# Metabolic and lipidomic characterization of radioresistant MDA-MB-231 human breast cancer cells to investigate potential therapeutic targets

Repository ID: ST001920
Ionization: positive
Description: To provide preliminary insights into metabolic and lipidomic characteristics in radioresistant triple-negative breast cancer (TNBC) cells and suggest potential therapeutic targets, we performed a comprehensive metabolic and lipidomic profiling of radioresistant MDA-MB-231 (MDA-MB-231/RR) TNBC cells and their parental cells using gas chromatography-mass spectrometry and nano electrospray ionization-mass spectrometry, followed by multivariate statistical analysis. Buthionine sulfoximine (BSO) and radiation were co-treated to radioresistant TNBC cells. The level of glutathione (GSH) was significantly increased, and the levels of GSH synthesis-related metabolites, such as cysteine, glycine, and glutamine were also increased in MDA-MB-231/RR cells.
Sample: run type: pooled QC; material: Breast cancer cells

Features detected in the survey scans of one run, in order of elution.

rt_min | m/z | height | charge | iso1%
1.65 | 816.6 | 2.4e4 | - | -
1.65 | 609.5 | 2.3e4 | - | -
1.65 | 1039.1 | 2.0e4 | - | -
1.65 | 835.2 | 2.0e4 | - | -
1.65 | 744.4 | 1.8e4 | - | -
1.65 | 1037.4 | 1.7e4 | - | -
1.65 | 762.5 | 3.0e4 | - | -
1.65 | 782.5 | 2.9e4 | - | -
1.65 | 608.0 | 2.4e4 | - | -
1.65 | 821.1 | 2.0e4 | - | -
1.65 | 591.2 | 1.9e4 | - | -
1.65 | 769.3 | 1.6e4 | - | -
1.65 | 824.3 | 1.6e4 | - | -
1.66 | 734.5 | 3.3e4 | 1 | 47
1.66 | 815.6 | 2.7e4 | - | -
1.66 | 820.8 | 2.4e4 | - | -
1.66 | 782.2 | 2.1e4 | - | -
1.66 | 1033.9 | 2.1e4 | - | -
1.66 | 576.4 | 2.0e4 | - | -
1.66 | 615.0 | 1.9e4 | - | -
1.66 | 537.2 | 1.7e4 | - | -
1.66 | 752.4 | 1.7e4 | - | -
1.66 | 742.4 | 1.6e4 | - | -
1.66 | 562.8 | 3.4e4 | - | -
1.66 | 609.3 | 2.8e4 | - | -
1.66 | 576.8 | 2.3e4 | - | -
1.66 | 613.2 | 2.0e4 | - | -
1.66 | 791.0 | 1.7e4 | - | -
1.66 | 1073.0 | 1.6e4 | - | -
1.66 | 608.7 | 3.2e4 | - | -
1.66 | 768.4 | 2.4e4 | - | -
1.66 | 1039.3 | 2.0e4 | 1 | 84
1.66 | 685.4 | 1.8e4 | - | -
1.66 | 616.9 | 1.6e4 | - | -
1.66 | 986.8 | 1.6e4 | - | -
1.66 | 746.5 | 3.3e4 | - | -
1.66 | 834.3 | 2.7e4 | - | -
1.66 | 808.6 | 2.4e4 | - | -
1.66 | 824.8 | 1.8e4 | - | -
1.66 | 598.3 | 1.7e4 | - | -
1.66 | 777.1 | 1.6e4 | - | -
1.66 | 816.2 | 2.4e4 | - | -
1.66 | 733.1 | 2.2e4 | - | -
1.66 | 1072.2 | 2.1e4 | - | -
1.66 | 1168.4 | 1.9e4 | 1 | 101
1.66 | 826.2 | 1.7e4 | - | -
1.67 | 718.4 | 2.6e4 | - | -
1.67 | 895.8 | 2.6e4 | 1 | 76
1.67 | 794.5 | 2.4e4 | - | -
1.67 | 824.5 | 2.1e4 | 1 | 84
1.67 | 607.6 | 2.0e4 | - | -
1.67 | 640.3 | 1.6e4 | - | -
1.67 | 798.6 | 2.0e4 | - | -
1.67 | 744.6 | 2.0e4 | - | -
1.67 | 1037.1 | 1.9e4 | - | -
1.67 | 748.3 | 1.8e4 | - | -
1.67 | 1044.3 | 1.7e4 | 1 | 92
1.67 | 597.5 | 1.6e4 | - | -
1.67 | 763.7 | 1.6e4 | - | -
1.67 | 706.4 | 2.5e4 | - | -
1.67 | 789.8 | 2.2e4 | - | -
1.67 | 985.3 | 2.1e4 | - | -
1.67 | 624.6 | 2.0e4 | - | -
1.67 | 775.1 | 1.9e4 | - | -
1.67 | 623.7 | 1.7e4 | - | -
1.67 | 780.3 | 1.7e4 | - | -
1.67 | 777.5 | 1.7e4 | - | -
1.67 | 805.0 | 2.7e4 | - | -
1.67 | 1042.6 | 1.8e4 | - | -
1.67 | 825.2 | 1.8e4 | - | -
1.67 | 811.4 | 1.6e4 | - | -
1.67 | 798.9 | 2.3e4 | - | -
1.67 | 625.1 | 2.0e4 | - | -
1.67 | 607.1 | 1.9e4 | - | -
1.67 | 830.6 | 1.6e4 | - | -
1.68 | 734.5 | 3.2e4 | 1 | 48
1.68 | 579.2 | 3.0e4 | - | -
1.68 | 608.9 | 2.9e4 | - | -
1.68 | 718.6 | 2.5e4 | - | -
1.68 | 894.0 | 2.2e4 | - | -
1.68 | 508.7 | 2.2e4 | - | -
1.68 | 643.1 | 1.7e4 | - | -
1.68 | 598.7 | 1.6e4 | - | -
1.68 | 596.1 | 2.4e4 | 1 | 62
1.68 | 799.0 | 2.3e4 | - | -
1.68 | 703.5 | 2.3e4 | - | -
1.68 | 833.1 | 2.2e4 | - | -
1.68 | 631.0 | 2.1e4 | - | -
1.68 | 1027.6 | 2.0e4 | - | -
1.68 | 797.7 | 1.7e4 | - | -
1.68 | 600.8 | 1.6e4 | - | -
1.68 | 627.6 | 1.6e4 | - | -
1.68 | 721.4 | 2.6e4 | - | -
1.68 | 825.2 | 2.2e4 | - | -
1.68 | 985.3 | 2.1e4 | - | -
1.68 | 747.7 | 1.9e4 | - | -
1.68 | 614.7 | 1.8e4 | - | -
1.68 | 594.3 | 2.7e4 | - | -
1.68 | 783.5 | 2.3e4 | - | -
1.68 | 565.0 | 1.7e4 | - | -
1.68 | 675.9 | 1.6e4 | - | -
1.68 | 1088.9 | 1.6e4 | - | -
1.68 | 576.7 | 3.2e4 | - | -
1.68 | 706.7 | 2.2e4 | - | -
1.68 | 766.5 | 1.6e4 | - | -
1.68 | 778.1 | 1.6e4 | - | -
1.69 | 578.5 | 3.0e4 | - | -
1.69 | 812.3 | 2.2e4 | - | -
1.69 | 677.1 | 2.1e4 | - | -
1.69 | 822.5 | 2.1e4 | - | -
1.69 | 596.2 | 1.9e4 | - | -
1.69 | 820.4 | 3.5e4 | - | -
1.69 | 789.2 | 2.9e4 | - | -
1.69 | 768.4 | 2.5e4 | - | -
1.69 | 1034.5 | 1.9e4 | - | -
1.69 | 614.9 | 1.8e4 | - | -
1.69 | 613.4 | 1.7e4 | - | -
1.69 | 780.5 | 1.6e4 | - | -
1.69 | 768.4 | 3.0e4 | - | -
1.69 | 626.9 | 2.1e4 | - | -
1.69 | 686.9 | 2.0e4 | - | -
1.69 | 1037.0 | 2.0e4 | - | -
1.69 | 842.9 | 2.0e4 | - | -
1.69 | 782.9 | 1.9e4 | - | -
1.69 | 1043.8 | 1.7e4 | - | -
1.69 | 840.5 | 1.6e4 | - | -
1.69 | 759.4 | 3.0e4 | - | -
1.69 | 610.3 | 2.9e4 | - | -
1.69 | 576.4 | 2.8e4 | - | -
1.69 | 1035.7 | 2.8e4 | - | -
1.69 | 532.1 | 2.7e4 | - | -
1.69 | 796.4 | 2.5e4 | - | -
1.69 | 774.5 | 2.1e4 | - | -
1.69 | 721.7 | 2.1e4 | - | -
1.69 | 685.0 | 1.8e4 | - | -
1.69 | 590.9 | 1.9e4 | - | -
1.69 | 704.7 | 1.9e4 | - | -
1.69 | 792.8 | 1.8e4 | - | -
1.69 | 821.5 | 1.7e4 | - | -
1.69 | 776.4 | 1.7e4 | - | -
1.69 | 790.9 | 1.7e4 | - | -
1.69 | 537.3 | 1.7e4 | - | -
1.69 | 677.3 | 1.6e4 | 1 | 67
1.70 | 563.4 | 3.0e4 | - | -
1.70 | 1036.3 | 1.9e4 | - | -
1.70 | 1041.3 | 1.8e4 | - | -
1.70 | 840.8 | 1.7e4 | - | -
1.70 | 793.3 | 1.6e4 | - | -
1.70 | 766.4 | 1.6e4 | 1 | 70
1.70 | 832.2 | 2.4e4 | - | -
1.70 | 576.0 | 1.7e4 | - | -
1.70 | 781.7 | 1.6e4 | - | -
1.70 | 585.1 | 2.6e4 | - | -
1.70 | 809.3 | 2.0e4 | - | -
1.70 | 812.8 | 2.0e4 | - | -
1.70 | 645.1 | 1.9e4 | - | -
1.70 | 815.0 | 2.4e4 | - | -
1.70 | 1036.9 | 1.9e4 | - | -
1.70 | 769.4 | 1.9e4 | - | -
1.70 | 804.5 | 3.1e4 | - | -
1.70 | 746.5 | 2.9e4 | - | -
1.70 | 800.0 | 2.8e4 | - | -
1.70 | 721.4 | 2.7e4 | - | -
1.70 | 817.6 | 2.5e4 | - | -
1.70 | 762.9 | 2.2e4 | - | -
1.70 | 684.0 | 2.2e4 | - | -
1.70 | 810.5 | 2.1e4 | - | -
1.70 | 832.1 | 2.0e4 | - | -
1.70 | 783.6 | 2.0e4 | - | -
1.70 | 772.6 | 1.9e4 | - | -
1.70 | 797.0 | 1.8e4 | - | -
1.70 | 504.6 | 1.7e4 | - | -
1.70 | 798.0 | 1.6e4 | - | -
1.70 | 1072.2 | 1.6e4 | - | -
1.71 | 792.4 | 2.5e4 | - | -
1.71 | 537.1 | 2.0e4 | - | -
1.71 | 707.4 | 1.9e4 | - | -
1.71 | 1055.8 | 1.9e4 | - | -
1.71 | 922.5 | 1.8e4 | - | -
1.71 | 622.2 | 1.6e4 | - | -
1.71 | 733.5 | 3.1e4 | - | -
1.71 | 611.6 | 2.6e4 | - | -
1.71 | 732.1 | 2.5e4 | - | -
1.71 | 1168.3 | 1.9e4 | - | -
1.71 | 777.1 | 1.9e4 | - | -
1.71 | 606.5 | 1.7e4 | - | -
1.71 | 721.5 | 2.2e4 | - | -
1.71 | 808.4 | 2.0e4 | - | -
1.71 | 592.1 | 2.0e4 | - | -
1.71 | 613.1 | 1.9e4 | - | -
1.71 | 752.4 | 1.6e4 | - | -
1.71 | 744.5 | 1.6e4 | - | -
1.71 | 624.2 | 1.9e4 | - | -
1.71 | 806.2 | 1.8e4 | - | -
1.72 | 564.2 | 2.1e4 | - | -
1.72 | 627.3 | 1.7e4 | - | -
1.72 | 811.2 | 1.7e4 | - | -
1.72 | 775.5 | 2.1e4 | - | -
1.72 | 508.6 | 2.6e4 | - | -
1.72 | 625.0 | 2.5e4 | - | -
1.72 | 585.3 | 2.4e4 | - | -
1.72 | 790.5 | 2.2e4 | 1 | 47
1.72 | 836.5 | 1.6e4 | - | -
1.72 | 735.5 | 2.1e4 | - | -
1.72 | 1055.5 | 1.6e4 | 1 | 98
1.73 | 704.5 | 2.3e4 | 1 | 58
1.73 | 835.0 | 2.0e4 | 1 | 74
1.73 | 522.6 | 1.9e4 | - | -
1.73 | 1045.2 | 1.6e4 | - | -
1.73 | 785.6 | 3.2e4 | - | -
1.73 | 1014.2 | 2.5e4 | 1 | 50
1.73 | 641.0 | 2.0e4 | - | -
1.73 | 687.0 | 1.8e4 | - | -
1.73 | 814.7 | 2.2e4 | 1 | 78
1.73 | 757.9 | 2.1e4 | - | -
1.73 | 797.2 | 1.9e4 | - | -
1.73 | 798.1 | 1.9e4 | - | -
1.73 | 564.3 | 1.8e4 | - | -
1.73 | 734.0 | 1.8e4 | - | -
1.73 | 1155.9 | 1.8e4 | - | -
1.73 | 585.1 | 2.9e4 | - | -
1.73 | 895.7 | 2.9e4 | 1 | 76
1.73 | 796.5 | 2.4e4 | - | -
1.73 | 835.1 | 2.2e4 | 1 | 67
1.73 | 744.4 | 1.8e4 | 1 | 63
1.73 | 670.5 | 1.8e4 | - | -
1.73 | 580.0 | 1.7e4 | - | -
1.73 | 826.9 | 1.6e4 | - | -
1.73 | 789.9 | 3.2e4 | - | -
1.73 | 816.7 | 2.9e4 | - | -
1.73 | 776.1 | 2.4e4 | - | -
1.73 | 833.9 | 2.2e4 | - | -
1.73 | 822.2 | 2.2e4 | - | -
1.73 | 775.8 | 1.8e4 | - | -
1.73 | 828.1 | 1.7e4 | - | -
1.73 | 843.0 | 1.6e4 | - | -
1.73 | 1168.6 | 1.6e4 | - | -
1.74 | 592.7 | 2.7e4 | - | -
1.74 | 609.7 | 2.2e4 | - | -
1.74 | 718.4 | 2.2e4 | - | -
1.74 | 596.7 | 1.7e4 | - | -
1.74 | 1037.9 | 1.7e4 | 1 | 104
1.74 | 616.8 | 1.7e4 | - | -
1.74 | 1009.3 | 3.3e4 | 1 | 87
1.74 | 748.3 | 2.1e4 | - | -
1.74 | 617.2 | 2.1e4 | - | -
1.74 | 694.0 | 1.9e4 | - | -
1.74 | 597.1 | 1.6e4 | - | -
1.74 | 608.6 | 3.1e4 | - | -
1.74 | 734.3 | 2.5e4 | - | -
1.74 | 733.0 | 2.4e4 | - | -
1.74 | 615.1 | 2.3e4 | - | -
1.74 | 812.9 | 1.7e4 | - | -
1.74 | 1169.5 | 1.7e4 | - | -
1.74 | 826.0 | 1.6e4 | - | -
1.74 | 623.2 | 2.0e4 | - | -
1.74 | 1087.9 | 1.8e4 | - | -
1.74 | 750.3 | 1.7e4 | - | -
1.74 | 793.2 | 1.6e4 | - | -
1.74 | 792.0 | 1.6e4 | - | -
1.74 | 590.7 | 1.7e4 | - | -
1.74 | 536.9 | 1.6e4 | - | -
1.75 | 800.0 | 2.9e4 | - | -
1.75 | 578.0 | 2.7e4 | - | -
1.75 | 895.2 | 1.9e4 | - | -
1.75 | 1013.7 | 3.3e4 | - | -
1.75 | 789.9 | 2.2e4 | - | -
1.75 | 504.6 | 1.8e4 | - | -
1.75 | 834.5 | 1.8e4 | 1 | 72
1.75 | 642.2 | 1.7e4 | - | -
1.75 | 1041.7 | 1.7e4 | - | -
1.75 | 817.3 | 2.7e4 | - | -
1.75 | 985.3 | 2.4e4 | 1 | 85
1.75 | 585.2 | 2.3e4 | - | -
1.75 | 612.4 | 1.9e4 | - | -
1.75 | 687.5 | 1.8e4 | - | -
1.75 | 1043.3 | 1.8e4 | - | -
1.75 | 782.2 | 1.7e4 | - | -
1.75 | 533.1 | 1.6e4 | - | -
1.75 | 718.4 | 2.1e4 | - | -
1.75 | 795.5 | 1.8e4 | - | -
1.75 | 610.8 | 3.3e4 | - | -
1.75 | 612.7 | 2.0e4 | - | -
1.75 | 1032.8 | 1.8e4 | 1 | 86
1.75 | 1037.6 | 1.6e4 | - | -
1.76 | 1034.5 | 1.7e4 | - | -
1.76 | 822.9 | 2.4e4 | - | -
1.76 | 849.0 | 1.8e4 | - | -
1.76 | 687.9 | 1.6e4 | - | -
1.76 | 1008.6 | 2.4e4 | - | -
1.76 | 805.4 | 2.3e4 | - | -
1.76 | 810.8 | 1.9e4 | - | -
1.76 | 735.5 | 1.8e4 | - | -
1.76 | 1071.9 | 1.6e4 | - | -
1.77 | 593.0 | 2.8e4 | - | -
1.77 | 578.3 | 2.7e4 | - | -
1.77 | 706.6 | 2.5e4 | - | -
1.77 | 596.2 | 2.0e4 | - | -
1.77 | 1168.0 | 1.9e4 | - | -
1.77 | 719.9 | 1.9e4 | - | -
1.77 | 607.8 | 1.8e4 | - | -
1.77 | 626.3 | 1.8e4 | - | -
1.77 | 625.6 | 1.7e4 | - | -
1.77 | 623.5 | 1.7e4 | - | -
1.77 | 595.2 | 3.0e4 | - | -
1.77 | 796.6 | 2.1e4 | - | -
1.77 | 598.5 | 2.0e4 | 1 | 57
1.77 | 1033.7 | 1.9e4 | - | -
1.77 | 616.9 | 1.8e4 | - | -
1.77 | 1037.5 | 1.7e4 | - | -
1.77 | 836.5 | 1.6e4 | - | -
1.77 | 746.5 | 3.1e4 | - | -
1.77 | 832.5 | 2.5e4 | - | -
1.77 | 704.4 | 2.2e4 | 1 | 56
1.77 | 794.3 | 2.0e4 | 1 | 77
1.77 | 833.2 | 2.6e4 | - | -
1.77 | 564.5 | 2.1e4 | - | -
1.77 | 774.6 | 2.0e4 | - | -
1.77 | 703.4 | 1.8e4 | - | -
1.77 | 894.8 | 1.6e4 | - | -
1.78 | 833.0 | 2.2e4 | - | -
1.78 | 831.8 | 2.0e4 | - | -
1.78 | 835.2 | 1.9e4 | - | -
1.78 | 719.8 | 1.7e4 | - | -
1.78 | 684.9 | 1.6e4 | - | -
1.78 | 777.2 | 1.6e4 | 1 | 79
1.78 | 610.1 | 2.6e4 | - | -
1.78 | 626.7 | 2.0e4 | - | -
1.78 | 811.5 | 1.9e4 | - | -
1.78 | 600.8 | 1.9e4 | - | -
1.78 | 686.1 | 1.8e4 | - | -
1.78 | 1130.3 | 1.6e4 | - | -
1.78 | 610.9 | 3.5e4 | - | -
1.78 | 532.2 | 3.0e4 | - | -
1.78 | 808.5 | 2.4e4 | - | -
1.78 | 640.9 | 2.2e4 | - | -
1.78 | 614.9 | 1.9e4 | - | -
1.78 | 744.4 | 1.8e4 | - | -
1.78 | 791.5 | 1.8e4 | - | -
1.78 | 577.2 | 1.7e4 | - | -
1.78 | 1038.3 | 1.6e4 | - | -
1.78 | 703.4 | 2.2e4 | - | -
1.78 | 757.8 | 2.0e4 | - | -
1.78 | 823.6 | 1.9e4 | - | -
1.78 | 1033.8 | 1.9e4 | - | -
1.78 | 772.5 | 1.8e4 | - | -
1.78 | 1036.6 | 1.7e4 | - | -
1.78 | 783.7 | 1.7e4 | - | -
1.78 | 639.5 | 1.6e4 | - | -
1.78 | 766.4 | 2.0e4 | - | -
1.78 | 672.4 | 1.9e4 | - | -
1.78 | 756.6 | 1.9e4 | - | -
1.78 | 1072.4 | 1.8e4 | - | -
1.78 | 776.1 | 1.7e4 | 1 | 76
1.78 | 707.6 | 1.6e4 | - | -
1.79 | 734.5 | 3.3e4 | - | -
1.79 | 748.1 | 1.9e4 | - | -
1.79 | 1057.4 | 1.8e4 | - | -
1.79 | 747.7 | 1.7e4 | - | -
1.79 | 621.2 | 1.6e4 | - | -
1.79 | 1035.6 | 2.5e4 | - | -
1.79 | 718.4 | 2.4e4 | - | -
1.79 | 798.5 | 2.2e4 | - | -
1.79 | 1040.7 | 1.8e4 | - | -
1.79 | 731.8 | 1.7e4 | - | -
1.79 | 595.5 | 2.7e4 | - | -
1.79 | 608.2 | 2.5e4 | - | -
1.79 | 706.5 | 2.2e4 | - | -
1.79 | 823.3 | 2.0e4 | - | -
1.79 | 684.2 | 1.9e4 | - | -
1.79 | 850.4 | 1.7e4 | - | -
1.79 | 1036.0 | 2.3e4 | - | -
1.80 | 577.8 | 2.7e4 | - | -
1.80 | 593.2 | 2.6e4 | - | -
1.80 | 815.2 | 2.3e4 | - | -
1.80 | 783.0 | 1.9e4 | - | -
1.80 | 578.8 | 3.4e4 | - | -
1.80 | 594.4 | 3.1e4 | - | -
1.80 | 508.6 | 2.6e4 | - | -
1.80 | 598.8 | 2.2e4 | 1 | 50
1.80 | 752.4 | 1.9e4 | - | -
1.80 | 632.9 | 1.9e4 | - | -
1.80 | 896.5 | 1.7e4 | - | -
1.80 | 816.9 | 3.1e4 | - | -
1.80 | 768.5 | 2.8e4 | - | -
1.80 | 894.7 | 1.9e4 | - | -
1.80 | 563.8 | 1.8e4 | - | -
1.80 | 590.9 | 1.8e4 | - | -
1.80 | 1036.1 | 2.4e4 | - | -
1.80 | 773.6 | 1.6e4 | - | -
1.80 | 522.6 | 1.6e4 | - | -
1.80 | 733.5 | 3.1e4 | - | -
1.80 | 784.3 | 3.0e4 | - | -
1.80 | 748.5 | 2.2e4 | - | -
1.80 | 613.5 | 1.7e4 | - | -
1.81 | 814.5 | 2.0e4 | - | -
1.81 | 586.3 | 1.9e4 | - | -
1.81 | 773.0 | 1.7e4 | - | -
1.81 | 798.2 | 1.7e4 | - | -
1.81 | 1043.6 | 1.7e4 | - | -
